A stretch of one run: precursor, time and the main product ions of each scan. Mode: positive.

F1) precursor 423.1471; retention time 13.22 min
116.964:69 134.974:36 160.990:41 173.133:73 176.985:26 177.164:48 179.001:300 189.164:20 203.001:25 205.016:999 223.027:45 259.243:47 337.110:43 423.147:317

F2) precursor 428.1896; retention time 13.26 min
69.046:27 155.143:82 171.138:138 173.133:25 177.128:37 266.076:36 305.099:75 307.115:327 325.125:99 341.120:28 373.147:26 391.156:75 396.162:142 414.173:999

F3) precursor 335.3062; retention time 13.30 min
69.045:147 135.029:26 151.024:90 153.040:146 167.019:162 169.035:230 185.030:295 219.123:46 235.118:41 237.134:417 253.129:60 303.217:117 321.228:531 335.306:999

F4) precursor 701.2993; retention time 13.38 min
87.045:41 89.060:21 173.133:34 177.128:137 179.000:49 205.016:234 293.047:26 309.079:95 379.121:999 423.147:71 641.278:175

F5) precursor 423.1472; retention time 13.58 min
116.964:72 134.974:26 160.990:33 173.133:78 177.164:73 179.001:286 203.000:29 205.016:999 223.027:42 259.243:58 337.110:28 379.121:27 409.205:27 423.147:316

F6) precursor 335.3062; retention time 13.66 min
69.046:135 135.029:25 151.024:101 153.040:149 167.019:180 169.035:235 185.030:282 219.124:50 235.118:49 237.134:439 253.129:77 303.217:117 321.228:581 335.306:999

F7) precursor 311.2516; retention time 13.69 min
57.071:49 69.046:49 95.086:29 135.044:105 143.064:31 152.077:30 161.096:157 209.118:87 237.112:55 237.233:29 293.213:28 293.241:999 295.220:38 311.252:240

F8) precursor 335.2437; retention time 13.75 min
69.046:221 135.029:50 151.024:185 153.040:233 167.019:311 169.035:406 185.030:506 219.123:82 235.118:70 237.134:816 253.129:111 257.227:23 303.217:198 321.228:999

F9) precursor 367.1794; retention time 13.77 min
69.045:335 198.991:94 200.970:162 214.986:999 216.965:209 218.981:92 230.981:501 232.960:74 232.996:352 234.976:191 248.992:280 285.064:196 303.075:95 335.306:144

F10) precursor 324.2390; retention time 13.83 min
74.061:24 95.086:21 135.081:110 153.004:187 155.019:129 171.014:591 221.102:118 223.118:181 239.113:557 282.315:30 289.201:100 307.212:999

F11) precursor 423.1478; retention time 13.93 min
116.964:70 160.990:31 173.133:85 176.985:31 177.164:98 179.001:278 189.164:27 203.001:28 205.016:999 223.027:38 259.242:82 337.111:33 409.204:35 423.147:334

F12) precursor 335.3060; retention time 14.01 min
69.045:135 135.029:32 151.024:111 153.040:161 167.019:178 169.035:273 185.030:327 219.123:56 235.118:54 237.134:561 253.129:75 303.217:137 321.228:666 335.306:999

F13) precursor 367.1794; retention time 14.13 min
69.045:303 200.970:121 214.986:999 216.965:198 218.981:108 230.981:435 232.961:75 232.997:344 234.976:195 248.992:284 285.064:197 299.079:81 303.075:91 335.306:123

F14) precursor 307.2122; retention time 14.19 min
69.046:100 137.009:83 153.004:320 155.019:217 171.014:999 172.014:40 209.049:35 221.103:110 223.064:83 223.118:187 239.113:522 240.115:34 289.201:42 307.212:396

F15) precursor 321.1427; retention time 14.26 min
151.024:198 153.040:305 163.076:240 167.019:368 169.035:514 171.014:80 177.128:206 185.030:631 205.016:212 219.124:101 235.118:77 237.134:999 253.129:134 303.217:207

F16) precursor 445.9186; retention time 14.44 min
69.046:117 84.081:31 98.985:43 160.988:31 173.133:50 188.035:40 206.046:920 207.050:203 240.233:999 241.236:811 296.296:35 307.272:88 308.276:144 340.358:123

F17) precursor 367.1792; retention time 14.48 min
69.046:343 198.991:77 200.971:159 214.986:999 216.966:233 218.981:114 230.981:534 232.961:82 232.997:301 234.976:167 248.992:325 250.971:79 285.065:193 335.306:152

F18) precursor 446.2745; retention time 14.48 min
84.081:32 160.988:31 188.036:38 206.046:667 207.050:190 240.232:432 241.236:999 307.273:56 308.276:240 340.357:99 446.274:733

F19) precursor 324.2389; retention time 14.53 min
69.071:21 135.081:91 137.009:66 153.004:214 155.020:96 171.014:553 221.103:128 223.118:197 239.113:461 282.316:21 289.201:128 307.212:999

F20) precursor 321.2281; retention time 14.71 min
135.029:48 151.024:190 153.040:261 163.076:44 167.019:322 169.035:435 171.014:71 185.030:496 219.123:92 235.118:107 237.134:839 253.129:139 303.217:196 321.228:999

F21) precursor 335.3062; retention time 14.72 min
69.046:136 135.029:34 151.024:130 153.040:172 167.019:231 169.035:304 185.030:340 219.123:59 235.118:67 237.134:616 253.129:100 303.217:154 321.228:763 335.306:999

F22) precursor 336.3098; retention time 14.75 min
69.046:133 151.025:85 153.040:109 167.019:130 168.018:80 169.035:169 170.034:135 185.030:223 186.029:143 237.134:201 238.135:357 304.219:148 322.230:755 336.310:999

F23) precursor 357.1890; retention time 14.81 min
69.045:118 153.004:36 171.014:88 271.130:181 297.167:47 327.178:46 339.229:999 341.208:156 357.189:140

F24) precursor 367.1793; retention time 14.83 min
69.046:241 198.991:81 200.971:155 214.986:999 216.965:210 218.981:83 230.981:437 232.960:77 232.997:299 234.976:177 248.992:295 285.064:221 303.075:85 335.306:124

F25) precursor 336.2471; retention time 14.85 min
69.045:161 151.024:101 153.040:157 154.039:107 167.019:195 168.018:113 169.035:265 170.034:152 185.030:314 186.029:189 237.134:275 238.135:485 304.219:213 322.230:999

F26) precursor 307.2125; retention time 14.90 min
69.046:77 137.009:76 153.004:302 155.019:200 171.014:999 172.013:43 209.048:25 221.103:96 223.064:81 223.118:192 239.113:486 240.115:49 289.201:51 307.212:357

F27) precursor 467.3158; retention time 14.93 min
98.060:27 100.076:39 266.248:279 284.259:999 394.090:68 467.316:104

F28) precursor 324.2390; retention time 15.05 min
97.102:23 137.009:80 153.004:357 155.019:123 171.014:567 221.103:115 223.118:164 239.113:480 282.316:66 289.201:121 307.212:999

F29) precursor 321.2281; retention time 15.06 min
135.030:67 151.024:207 153.004:39 153.040:264 167.019:350 169.035:459 171.014:63 185.030:497 219.123:82 235.118:77 237.134:850 253.129:120 303.217:177 321.228:999

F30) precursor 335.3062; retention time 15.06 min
69.046:137 135.029:37 151.024:154 153.040:190 167.019:253 169.035:292 185.030:336 219.123:65 235.118:67 237.134:619 253.129:99 303.217:149 321.228:749 335.306:999

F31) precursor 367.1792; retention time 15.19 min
69.046:253 200.971:146 214.986:999 216.965:244 218.981:94 230.981:433 232.960:93 232.997:289 234.976:210 248.992:245 250.971:90 285.064:203 303.075:78 335.306:133

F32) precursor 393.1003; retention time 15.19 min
57.071:95 105.034:75 132.959:147 149.024:215 150.969:63 199.170:255 209.048:425 218.974:80 236.985:73 262.964:630 280.975:999 293.142:172 337.040:117 379.252:131

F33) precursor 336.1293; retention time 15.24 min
69.045:134 151.024:99 153.040:151 167.019:176 168.018:106 169.035:237 170.034:138 185.030:283 186.029:184 237.134:254 238.135:466 304.220:170 322.230:999 336.129:350

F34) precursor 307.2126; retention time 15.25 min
69.046:54 137.009:66 153.004:308 155.019:205 171.014:999 172.014:54 221.103:103 223.064:103 223.119:166 239.113:478 240.116:41 289.202:51 307.212:348

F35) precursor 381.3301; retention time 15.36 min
69.046:5 111.038:5 113.017:5 127.033:7 129.048:141 131.027:23 145.043:143 214.986:6 229.002:6 345.273:6 347.288:21 363.319:65 365.299:33 381.330:999

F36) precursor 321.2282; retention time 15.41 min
135.029:69 151.024:257 153.004:55 153.040:285 167.019:371 169.035:443 171.014:65 185.030:490 219.123:78 235.118:81 237.134:859 253.129:134 303.217:175 321.228:999

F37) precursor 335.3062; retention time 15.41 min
69.046:142 135.029:61 151.024:222 153.040:220 167.019:330 169.035:351 185.030:395 219.123:83 235.118:77 237.134:702 253.129:106 303.217:163 321.228:844 335.306:999

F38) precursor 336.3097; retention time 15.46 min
69.046:98 151.024:90 153.040:123 167.019:169 168.018:85 169.035:208 170.034:126 185.030:259 186.029:174 237.134:239 238.135:407 304.219:169 322.230:872 336.310:999

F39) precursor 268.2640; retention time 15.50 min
57.071:22 165.978:55 194.010:999 268.264:118

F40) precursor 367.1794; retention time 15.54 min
69.046:207 198.991:82 200.971:156 214.986:999 216.965:206 218.981:85 230.981:452 232.997:308 234.976:168 248.992:264 285.064:193 299.080:73 303.075:77 335.306:117

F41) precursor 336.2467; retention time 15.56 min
69.046:119 151.024:109 153.040:144 154.039:106 167.019:180 168.018:108 169.035:251 170.034:173 185.030:347 186.029:219 237.134:275 238.135:509 304.219:202 322.230:999

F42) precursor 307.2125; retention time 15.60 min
69.046:40 137.009:70 153.004:294 155.019:206 171.014:999 172.013:52 209.048:24 221.103:116 223.064:115 223.118:191 239.113:477 240.114:42 289.202:46 307.212:343

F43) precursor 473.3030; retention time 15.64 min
84.081:35 188.036:21 206.046:609 268.264:999 313.322:28 335.304:181 473.302:450

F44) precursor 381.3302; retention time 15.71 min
111.038:5 113.017:7 127.032:6 129.048:135 131.027:22 145.043:135 147.022:7 214.986:5 347.288:18 363.320:69 365.299:32 381.330:999

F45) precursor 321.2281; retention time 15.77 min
135.029:66 151.024:264 153.004:38 153.040:232 167.019:340 169.035:375 171.014:61 185.030:417 219.123:88 235.118:86 237.134:835 253.129:125 303.217:197 321.228:999

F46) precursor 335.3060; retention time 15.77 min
69.046:125 135.029:65 151.024:199 153.040:189 167.019:314 169.035:319 185.030:353 219.123:79 235.118:68 237.134:699 253.129:104 303.217:173 321.228:830 335.306:999

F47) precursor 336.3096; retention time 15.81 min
69.045:111 151.024:110 153.040:166 167.019:199 168.018:109 169.035:254 170.034:168 185.030:298 186.029:197 237.134:254 238.135:473 304.219:194 322.230:999 336.309:961

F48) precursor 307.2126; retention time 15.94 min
69.046:24 137.009:70 153.004:322 154.003:21 155.019:193 171.014:999 172.013:52 221.103:94 223.064:78 223.118:162 239.113:421 240.115:45 289.202:39 307.212:302

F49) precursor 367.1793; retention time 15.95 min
69.046:277 198.991:65 200.970:157 214.986:999 216.965:222 218.981:99 230.981:445 232.960:82 232.997:279 234.976:157 248.992:251 250.971:84 285.064:172 335.306:169

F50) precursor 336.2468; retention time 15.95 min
69.045:101 151.024:89 153.040:143 154.039:87 167.019:176 168.018:110 169.035:265 170.034:152 185.030:298 186.029:188 237.134:251 238.135:446 304.219:200 322.230:999

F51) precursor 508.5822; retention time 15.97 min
57.071:102 171.138:999 508.582:361

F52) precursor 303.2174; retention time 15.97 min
135.029:106 137.009:40 151.024:407 153.004:89 153.040:545 167.019:621 169.035:867 171.014:101 185.030:999 219.123:88 235.118:94 237.134:969 253.129:146 303.217:68

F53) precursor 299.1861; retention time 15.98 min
74.061:43 135.029:62 151.024:221 153.003:23 153.040:390 167.019:393 169.035:676 171.014:49 185.030:821 217.108:63 233.103:62 235.118:999 251.113:198 299.186:91

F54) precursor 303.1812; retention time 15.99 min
135.029:88 151.024:316 153.004:74 153.040:529 167.019:558 169.035:872 171.014:112 185.030:999 219.123:90 235.118:86 237.098:41 237.134:992 253.129:145 303.181:47

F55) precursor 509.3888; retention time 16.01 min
57.071:182 58.074:32 73.029:21 171.138:999 172.142:597 282.279:22

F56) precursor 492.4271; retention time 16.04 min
89.060:39 137.009:66 153.004:353 155.019:217 171.014:999 171.139:31 221.103:69 223.118:92 239.113:271 391.307:173 457.389:55 475.400:819

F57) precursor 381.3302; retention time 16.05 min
77.006:5 111.038:9 113.017:10 127.033:8 129.048:141 131.027:22 145.043:144 147.022:7 214.986:7 229.002:9 347.288:25 363.319:68 365.298:33 381.330:999

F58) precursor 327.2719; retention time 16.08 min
57.071:39 69.071:30 71.086:31 74.061:149 77.006:571 81.071:41 83.086:31 95.016:999 95.086:29 97.102:41 109.032:39 285.335:29 309.261:45 327.272:524

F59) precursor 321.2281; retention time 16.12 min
135.029:69 151.024:283 153.004:51 153.040:290 167.019:367 169.035:412 171.014:44 185.030:393 219.123:81 235.118:80 237.134:849 253.129:119 303.217:171 321.228:999

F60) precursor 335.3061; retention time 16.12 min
69.046:82 135.029:67 151.024:242 153.040:210 167.019:344 169.035:339 185.030:384 219.123:91 235.118:80 237.134:777 253.129:114 303.217:194 321.228:999 335.306:797

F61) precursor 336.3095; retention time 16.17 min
151.024:101 153.040:140 154.039:87 167.019:193 168.018:113 169.035:245 170.034:141 185.030:302 186.029:185 237.134:251 238.135:462 304.219:197 322.230:999 336.310:765

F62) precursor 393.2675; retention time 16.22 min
89.060:27 209.048:51 249.025:85 261.031:42 267.035:36 319.049:24 337.084:103 347.016:62 352.071:26 355.095:95 361.083:123 365.026:25 376.260:28 379.095:999

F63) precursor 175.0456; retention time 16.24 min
101.009:351 119.019:999 133.035:64 137.030:187 143.019:28 161.030:263 161.040:41

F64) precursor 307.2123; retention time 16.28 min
137.009:71 153.004:347 155.019:192 171.014:999 172.014:30 221.103:106 223.064:21 223.118:168 239.113:495 240.115:33 289.202:46 307.212:359

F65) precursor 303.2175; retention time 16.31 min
135.029:71 151.024:278 153.004:54 153.040:515 155.019:24 167.019:482 169.035:800 171.014:82 185.030:999 219.123:74 235.118:76 237.134:879 253.129:124 303.217:66

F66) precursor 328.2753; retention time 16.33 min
57.071:28 69.071:42 74.061:42 77.006:416 78.006:106 81.071:30 83.086:32 95.017:999 95.086:41 96.016:238 96.020:46 97.102:34 310.264:48 328.275:493

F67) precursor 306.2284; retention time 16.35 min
137.009:75 153.004:370 155.019:230 155.037:34 169.016:27 171.014:999 187.027:64 221.103:107 222.135:23 223.118:181 239.113:598 240.134:26 289.201:80 306.229:47

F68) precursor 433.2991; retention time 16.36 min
197.012:194 198.991:141 210.991:74 213.007:334 214.986:407 229.002:999 230.981:84 232.997:94 247.012:126 267.090:184 281.106:195 283.085:135 297.101:93 433.299:629

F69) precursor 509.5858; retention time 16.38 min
57.071:149 58.074:20 89.060:21 171.138:999 172.142:623 509.586:747

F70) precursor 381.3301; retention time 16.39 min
111.038:6 127.033:10 129.048:136 131.028:21 145.043:137 147.022:7 347.289:19 363.320:64 365.299:28 381.330:999

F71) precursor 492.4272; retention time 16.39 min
137.009:84 153.004:334 155.019:208 171.014:999 221.103:70 223.118:94 239.113:278 391.307:171 457.388:63 475.401:785

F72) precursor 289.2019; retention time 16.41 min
137.009:62 153.004:286 155.019:200 171.014:999 221.103:54 223.118:77 239.113:237

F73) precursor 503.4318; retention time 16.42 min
89.060:77 135.030:35 151.024:238 153.040:348 167.019:423 169.035:532 171.014:70 185.030:680 235.119:67 237.134:529 253.129:73 405.322:232 471.404:127 489.416:999

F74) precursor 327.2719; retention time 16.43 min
57.071:25 67.055:22 69.071:25 71.086:20 74.061:68 77.006:463 81.071:40 83.086:32 95.017:999 95.086:30 97.102:33 109.032:31 309.261:40 327.272:438

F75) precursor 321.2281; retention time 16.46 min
135.029:76 151.024:263 153.004:37 153.040:252 167.019:370 169.035:398 171.014:51 185.030:380 219.123:92 235.119:78 237.134:802 253.129:121 303.217:171 321.228:999

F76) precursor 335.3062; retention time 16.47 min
69.046:85 135.029:64 151.024:232 153.040:222 167.019:353 169.035:360 185.030:396 219.123:91 235.118:83 237.134:804 253.129:123 303.217:201 321.228:999 335.306:863

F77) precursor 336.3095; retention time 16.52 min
69.046:95 151.024:98 153.040:131 167.019:165 168.018:112 169.035:238 170.034:147 185.030:269 186.029:164 237.134:248 238.135:429 304.220:188 322.230:918 336.310:999

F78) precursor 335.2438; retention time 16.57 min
69.046:392 135.029:41 151.024:200 153.040:221 167.019:297 169.035:382 171.014:20 185.030:395 219.123:82 235.118:76 237.134:776 253.129:117 303.217:198 321.228:999

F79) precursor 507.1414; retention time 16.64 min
89.060:27 123.025:999 411.103:118 507.141:508

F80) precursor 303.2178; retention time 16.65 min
135.029:65 151.024:261 153.004:38 153.040:485 167.019:454 169.035:822 171.014:83 185.030:971 219.123:72 235.118:89 237.134:999 253.129:147 257.227:27 303.217:66

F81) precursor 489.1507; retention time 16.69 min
105.034:911 123.025:566 151.024:288 153.040:393 167.020:591 169.035:739 171.015:146 185.030:953 235.118:103 237.134:630 405.323:300 411.104:368 471.404:127 489.151:999

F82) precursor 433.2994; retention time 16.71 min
197.012:202 198.991:158 213.007:315 214.986:458 229.002:999 230.981:75 232.997:75 247.012:160 267.090:203 281.106:196 283.085:143 297.101:105 299.080:97 433.299:593

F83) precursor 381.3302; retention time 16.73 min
111.038:9 113.017:6 127.033:10 129.048:133 131.027:20 145.043:143 147.022:6 347.288:18 363.319:63 365.299:30 381.330:999

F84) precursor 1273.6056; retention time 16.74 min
147.117:66 239.047:52 337.024:327 393.087:198 413.055:22 469.118:133 525.181:463 581.244:999 637.306:701

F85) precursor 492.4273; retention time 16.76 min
137.009:81 153.004:344 155.019:206 171.014:999 221.103:70 223.118:103 239.113:253 391.306:182 457.389:49 475.401:660

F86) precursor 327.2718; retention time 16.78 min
67.055:24 69.071:25 77.006:468 81.071:41 83.086:27 95.017:999 95.086:35 97.102:31 109.032:30 109.102:21 131.053:31 145.068:34 309.261:40 327.272:481

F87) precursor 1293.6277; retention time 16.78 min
337.024:272 393.087:142 525.182:284 526.185:172 527.189:113 581.244:761 582.248:513 583.251:332 637.307:841 638.311:764 639.313:408 640.317:253 659.289:999 660.293:401

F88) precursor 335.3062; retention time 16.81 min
69.046:78 135.029:19 151.024:56 153.040:51 167.019:80 169.035:92 185.030:84 219.124:20 235.118:22 237.134:200 253.129:30 303.217:48 321.228:263 335.306:999

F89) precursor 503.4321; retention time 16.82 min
135.029:56 151.024:243 153.040:296 167.019:389 169.035:538 171.014:58 185.030:685 219.124:52 235.118:52 237.134:447 253.129:79 405.322:212 471.404:110 489.416:999

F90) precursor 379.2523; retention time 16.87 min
57.071:30 73.048:30 145.043:47 209.048:841 213.007:55 227.023:23 229.002:82 243.017:29 255.232:264 256.236:999 293.142:334 295.158:30 361.241:44 379.252:214

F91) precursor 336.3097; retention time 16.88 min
151.024:34 153.040:42 154.039:33 167.019:59 168.018:34 169.035:79 170.034:59 185.030:100 186.029:66 237.134:86 238.136:154 304.220:58 322.230:312 336.310:999

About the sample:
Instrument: Q Exactive
Sample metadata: run type: blank
Project: Tiny Earth JGI strains Batch 1
